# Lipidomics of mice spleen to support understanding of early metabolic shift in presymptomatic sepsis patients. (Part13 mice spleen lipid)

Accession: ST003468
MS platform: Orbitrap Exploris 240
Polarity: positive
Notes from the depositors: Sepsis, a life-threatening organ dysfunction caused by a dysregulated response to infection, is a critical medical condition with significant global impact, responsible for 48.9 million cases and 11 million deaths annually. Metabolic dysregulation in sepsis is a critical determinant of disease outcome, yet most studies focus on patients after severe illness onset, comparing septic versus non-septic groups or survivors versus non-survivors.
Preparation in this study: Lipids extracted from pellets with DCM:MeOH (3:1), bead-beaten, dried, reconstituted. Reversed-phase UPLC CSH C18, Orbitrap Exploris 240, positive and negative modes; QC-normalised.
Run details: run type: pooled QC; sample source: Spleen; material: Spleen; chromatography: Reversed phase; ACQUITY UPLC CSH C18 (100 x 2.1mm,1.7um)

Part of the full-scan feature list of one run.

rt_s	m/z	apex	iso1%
633	748.585	4.1e6	47
633	744.553	3.1e6	53
634	736.543	1.9e8	52
634	708.512	8.7e7	49
634	706.496	9.5e6	53
634	1370.958	6.2e6	99
634	750.558	5.7e6	57
634	694.496	2.8e6	43
635	1398.989	1.8e7	89
635	721.507	2.2e6	-
635	1347.881	3.2e6	88
637	794.569	5.8e6	49
637	796.621	4.5e6	52
655	720.590	2.1e7	44
655	822.637	2.3e6	52
657	744.554	9.2e6	48
658	812.616	8.1e6	50
662	752.559	1.1e7	47
663	776.559	6.8e6	50
667	746.606	3.4e7	47
686	834.220	5.8e6	76
693	796.622	3.9e6	49
703	736.543	4.7e6	51
703	663.454	1.9e6	46
708	770.570	2.1e6	50
716	838.632	3.8e6	55
718	752.559	1.3e7	50
722	759.638	4.0e6	47
725	778.575	1.9e6	54
729	762.601	1.6e7	46
737	684.203	5.0e6	64
753	811.669	1.3e7	56
753	892.298	1.7e7	84
753	788.616	1.4e7	49
759	908.239	2.2e6	83
769	796.585	5.5e6	51
784	984.237	3.6e6	91
788	610.541	4.6e6	42
788	615.496	4.0e6	40
788	631.470	2.1e6	40
789	774.253	8.4e6	76
789	667.177	2.7e6	67
789	757.227	2.0e6	-
790	824.652	2.4e6	61
791	840.649	2.6e6	39
791	814.633	2.5e6	57
791	821.602	2.0e6	-
792	1072.308	3.1e8	102
792	1128.370	1.8e7	113
792	1100.338	1.6e7	103
792	1114.350	6.0e6	107
792	1073.187	2.2e6	-
792	1113.335	2.2e6	-
792	202.078	1.0e7	14
793	746.570	1.3e7	44
793	984.237	9.0e6	93
793	1040.300	6.6e6	102
793	1012.268	1.9e6	77
794	848.272	1.7e7	86
794	636.556	1.3e7	41
794	641.512	9.4e6	47
794	657.486	5.1e6	44
796	799.669	2.3e6	54
797	773.654	2.2e6	44
798	813.684	2.3e6	50
799	536.613	8.2e6	41
799	808.666	2.9e6	56
799	830.650	2.6e6	55
802	638.656	2.1e6	40
803	565.567	2.1e6	40
803	1044.204	4.0e6	98
804	748.622	7.4e6	45
804	1100.267	3.0e6	97
804	1136.253	2.4e6	-
805	780.590	9.6e6	49
805	1134.254	2.3e6	-
806	774.637	2.1e6	58
810	984.237	1.4e7	89
810	1040.299	5.8e6	91
810	1012.267	3.5e6	97
810	1026.283	2.0e6	97
811	782.606	2.4e6	45
812	824.653	2.5e6	52
813	924.270	9.9e6	87
813	730.575	2.5e6	40
814	966.317	6.2e7	92
814	984.239	1.2e7	-
814	1023.380	2.4e6	88
814	1022.380	2.3e6	-
815	982.258	6.1e6	88
816	813.684	2.1e8	54
816	780.590	6.3e6	57
816	203.086	2.8e6	-
816	806.606	2.3e6	41
817	1146.326	2.7e8	109
817	835.666	2.5e7	54
817	1202.389	2.3e7	118
817	202.078	1.1e7	14
817	1174.357	9.8e6	100
817	1188.368	5.0e6	106
817	851.638	3.9e6	60
817	825.621	2.4e6	41
817	1148.159	2.1e6	-
818	787.669	5.3e7	53
818	790.632	5.2e6	42
818	809.651	7.9e6	45
818	816.647	6.6e6	54
818	924.270	5.4e6	87
819	663.454	3.6e6	-
819	680.480	2.5e6	47
820	591.496	1.8e7	38
820	758.222	1.2e7	73
820	1160.002	1.0e7	77
820	586.541	6.2e6	34
820	607.470	6.2e6	43
820	551.503	4.6e6	45
820	1134.254	3.2e6	101
820	1192.311	2.5e6	72
821	651.532	2.1e6	45
822	842.664	2.0e6	54
823	617.512	7.3e6	38
823	612.556	5.6e6	44
823	633.486	3.2e6	38
824	922.291	1.4e7	87
824	662.572	1.2e7	47
824	667.528	9.5e6	48
824	683.501	4.4e6	48
825	690.603	3.2e6	48
825	708.512	3.1e6	51
825	952.302	2.2e6	84
825	1353.207	2.1e6	103
826	693.566	2.1e6	46
826	924.272	1.1e7	84
826	638.572	7.9e6	41
826	643.528	5.8e6	44
826	659.502	2.6e6	45
826	980.333	2.1e6	87
830	594.582	3.3e6	46
830	616.564	2.3e6	45
831	810.682	1.7e7	55
831	832.664	1.4e7	53
831	815.700	4.7e6	61
831	1176.210	4.6e6	115
831	1236.177	4.3e6	116
831	1292.239	4.1e6	115
831	1232.273	3.0e6	118
831	1074.288	2.4e6	93
832	784.666	6.6e6	50
832	806.648	4.9e6	54
832	664.588	1.9e6	47
833	1026.193	9.1e6	100
834	646.613	1.9e7	48
834	668.595	1.2e7	48
834	719.702	7.3e6	50
834	628.603	5.2e6	44
834	684.570	2.1e6	50
836	1220.345	2.1e8	117
836	1277.409	2.7e7	103
836	1276.408	2.1e7	-
836	736.543	2.0e7	44
836	202.078	6.8e6	13
836	1248.374	5.8e6	118
836	1262.383	4.8e6	113
836	1076.286	3.9e6	59
836	1074.287	3.5e6	100
836	1130.348	2.7e6	93
836	1190.314	2.6e6	92
837	801.684	8.9e6	49
839	1040.336	4.8e7	96
839	1096.399	2.9e6	84
839	1236.176	2.2e6	98
839	828.650	1.9e6	57
839	1057.277	3.7e6	93
839	1056.277	3.4e6	-
839	564.644	3.4e6	44
842	1176.210	1.2e7	113
842	1232.273	4.4e6	115
843	1074.287	2.7e6	96
847	1116.243	1.0e7	105
847	1172.305	2.7e6	112
848	996.310	8.8e6	94
849	798.682	2.7e6	52
849	820.664	2.2e6	58
850	1176.210	7.4e6	117
850	1232.273	3.5e6	113
851	832.241	5.4e6	76
851	966.227	5.4e6	91
853	1294.365	1.4e8	125
853	1350.427	1.6e7	131
853	202.078	5.5e6	12
853	1336.399	4.0e6	113
853	1322.396	3.7e6	130
854	815.700	2.8e7	53
854	837.682	2.8e6	64
856	619.527	2.3e7	40
856	614.572	1.8e7	41
856	1216.065	1.4e7	86
856	579.535	8.9e6	40
856	635.501	7.2e6	43
856	647.459	3.5e7	47
856	656.619	2.0e6	44
858	1056.276	2.9e6	99
858	1114.355	3.3e7	105
858	1170.417	3.1e6	116
860	1132.294	2.3e6	59
862	670.611	2.2e7	50
863	648.629	3.9e7	48
863	721.718	1.7e7	50
863	630.619	1.1e7	49
863	686.585	3.3e6	52
863	707.704	3.0e6	51
863	1318.233	2.0e6	103
864	812.698	7.6e6	56
864	622.614	6.8e6	46
864	834.679	5.6e6	54
864	644.596	4.0e6	48
864	695.703	3.0e6	54
864	604.603	2.5e6	46
867	1057.277	2.1e6	96
868	1368.384	8.3e7	132
868	1424.446	1.1e7	134
868	1071.330	5.6e6	91
868	1070.329	5.2e6	-
868	1396.411	2.4e6	125
868	1410.417	2.3e6	120
873	592.676	3.3e6	47
873	906.260	2.7e6	88
874	650.645	2.4e6	47
875	1188.373	2.2e7	112
875	1244.436	2.5e6	111
880	636.629	2.7e6	46
880	658.611	2.1e6	48
881	1442.402	4.9e7	136
881	1498.464	3.4e6	121
885	1144.347	2.6e6	103
887	647.559	1.1e7	44
887	642.603	7.9e6	44
887	663.533	3.9e6	42
887	1272.128	3.4e6	92
891	1262.393	1.4e7	119
895	650.645	7.6e6	50
895	672.627	5.5e6	46
895	723.734	2.7e6	51
895	632.634	2.4e6	43
897	772.685	1.9e7	52
897	699.596	1.5e7	47
897	721.578	8.9e6	49
897	758.670	2.8e6	47
897	744.654	2.3e6	49
899	812.655	4.5e6	62
899	817.610	2.1e6	51
905	1336.411	1.0e7	129
905	812.655	3.9e7	60
905	817.610	1.4e7	59
905	868.718	1.1e7	67
905	854.703	6.5e6	61
905	833.584	5.9e6	56
905	795.629	3.6e6	63
906	840.686	7.3e6	60
913	1467.006	6.3e6	89
917	1410.430	6.1e6	135
927	1469.022	3.8e6	82
929	1484.449	3.0e6	143
941	880.718	5.7e6	66
941	936.781	3.3e6	71
941	885.674	2.4e6	64
949	844.739	3.0e6	60
951	875.710	2.3e6	60
951	870.755	4.4e6	59
953	896.770	7.9e6	66
953	901.726	3.7e6	58
953	952.833	2.8e6	70
953	917.700	2.5e6	62
955	700.628	7.2e6	48
955	756.690	7.1e6	50
955	742.675	2.1e6	50
955	728.659	2.0e6	48
955	705.583	5.5e6	46
965	825.694	2.6e6	58
966	820.739	5.7e6	61
966	876.801	3.1e6	62
967	846.755	1.5e7	58
967	902.817	6.8e6	61
967	851.710	6.3e6	60
967	867.684	3.3e6	60
967	888.802	2.8e6	59
968	1063.802	2.0e6	140
969	872.770	3.5e7	63
969	928.832	1.4e7	67
969	877.726	1.1e7	63
969	893.700	5.2e6	61
969	914.818	5.2e6	66
970	898.786	2.7e7	65
970	954.848	1.0e7	64
970	903.741	9.0e6	60
970	919.715	4.8e6	67
970	940.833	4.4e6	73
970	926.817	3.3e6	61
982	829.798	5.2e7	54
982	885.861	2.2e7	61
982	834.754	1.6e7	53
982	871.846	8.4e6	61
982	850.728	6.2e6	54
982	857.830	5.6e6	59
982	828.792	3.2e6	-
983	822.755	6.8e6	57
983	827.710	2.0e6	59
984	878.815	3.0e6	60
985	853.726	6.7e6	58
985	890.817	3.9e6	64
985	869.699	2.8e6	60
985	874.786	5.7e7	61
985	848.770	2.7e7	57
985	930.848	2.0e7	69
985	904.832	1.1e7	62
985	916.833	8.2e6	64
985	202.078	3.3e6	12
986	900.802	3.5e7	63
986	879.741	1.3e7	59
986	956.864	1.1e7	73
986	905.757	7.6e6	62
986	895.715	5.8e6	61
986	942.849	4.9e6	60
986	921.731	3.9e6	57
986	928.832	3.6e6	69
1001	850.786	1.1e7	57
1001	881.757	6.4e6	57
1001	906.848	6.2e6	58
1001	855.741	4.0e6	55
1001	876.801	1.8e7	62
1001	902.817	1.2e7	63
1001	932.864	8.6e6	65
1001	918.849	3.1e6	65
1001	897.731	2.9e6	62
1001	824.770	2.5e6	57
1001	944.865	2.0e6	60
1001	923.747	2.0e6	74
1002	958.880	5.4e6	63
1002	907.772	4.1e6	64
1012	1333.322	9.3e6	93
1012	369.352	7.3e6	29
1012	1338.277	4.0e6	95
1012	675.678	3.1e6	50
1260	360.363	1.9e6	25
1260	388.394	3.8e6	28
